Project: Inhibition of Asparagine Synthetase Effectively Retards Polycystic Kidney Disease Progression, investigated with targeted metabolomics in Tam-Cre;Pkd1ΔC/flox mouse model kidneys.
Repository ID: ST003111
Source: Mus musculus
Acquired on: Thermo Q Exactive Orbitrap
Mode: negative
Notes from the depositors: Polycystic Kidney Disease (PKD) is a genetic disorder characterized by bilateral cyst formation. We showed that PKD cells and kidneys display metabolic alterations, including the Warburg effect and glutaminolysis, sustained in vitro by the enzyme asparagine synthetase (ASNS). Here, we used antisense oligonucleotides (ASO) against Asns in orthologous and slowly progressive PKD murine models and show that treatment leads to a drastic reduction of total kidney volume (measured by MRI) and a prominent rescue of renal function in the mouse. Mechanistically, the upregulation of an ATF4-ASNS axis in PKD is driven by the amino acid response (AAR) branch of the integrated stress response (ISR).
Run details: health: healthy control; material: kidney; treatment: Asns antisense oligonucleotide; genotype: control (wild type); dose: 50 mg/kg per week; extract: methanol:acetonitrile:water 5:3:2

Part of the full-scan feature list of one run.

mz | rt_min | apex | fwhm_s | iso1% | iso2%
145.963 | 3.42 | 2.4e6 | 2 | - | -
116.928 | 3.44 | 1.1e8 | 4 | - | -
747.518 | 3.44 | 3.4e6 | 10 | 42 | 11
117.929 | 3.46 | 1.3e7 | 2 | - | -
114.934 | 3.46 | 6.0e6 | 3 | - | -
118.927 | 3.46 | 3.8e6 | 5 | - | -
116.928 | 3.48 | 1.2e8 | 3 | 0 | -
117.929 | 3.49 | 1.3e7 | 2 | 7 | -
114.934 | 3.49 | 6.0e6 | 2 | - | -
136.892 | 3.49 | 2.3e6 | 3 | - | -
136.892 | 3.51 | 2.1e6 | 2 | - | -
116.928 | 3.51 | 1.3e8 | 4 | 0 | 1
134.895 | 3.51 | 7.5e6 | 14 | - | -
136.892 | 3.54 | 1.3e6 | 2 | - | -
117.929 | 3.56 | 1.3e7 | 2 | - | -
114.934 | 3.56 | 6.0e6 | 2 | - | -
116.928 | 3.58 | 1.3e8 | 2 | 0 | 1
117.929 | 3.59 | 1.6e7 | 3 | 7 | -
114.934 | 3.59 | 7.5e6 | 3 | - | -
117.929 | 3.61 | 1.7e7 | 1 | - | -
509.362 | 3.61 | 5.2e6 | 43 | 30 | 40
341.174 | 3.61 | 2.3e6 | 19 | 12 | 40
159.939 | 3.61 | 1.8e6 | 21 | - | -
773.534 | 3.61 | 1.1e6 | 9 | 50 | -
136.892 | 3.61 | 1.1e6 | 2 | - | -
118.927 | 3.62 | 4.2e6 | 6 | - | -
145.963 | 3.63 | 2.3e6 | 4 | - | -
116.928 | 3.64 | 1.6e8 | 2 | 0 | 1
114.934 | 3.64 | 8.1e6 | 3 | - | -
117.929 | 3.65 | 1.8e7 | 3 | - | -
445.372 | 3.66 | 1.2e6 | 4 | - | -
283.264 | 3.66 | 3.9e7 | 4 | 20 | 2
117.929 | 3.66 | 1.7e7 | 2 | - | -
158.939 | 3.66 | 1.4e7 | 46 | - | -
613.560 | 3.66 | 2.8e6 | 4 | 41 | 9
136.892 | 3.66 | 1.4e6 | 6 | - | -
379.252 | 3.66 | 1.3e6 | 4 | 17 | -
145.963 | 3.67 | 2.3e6 | 6 | - | -
116.931 | 3.67 | 1.1e6 | 6 | - | -
202.079 | 3.67 | 2.4e6 | 18 | - | -
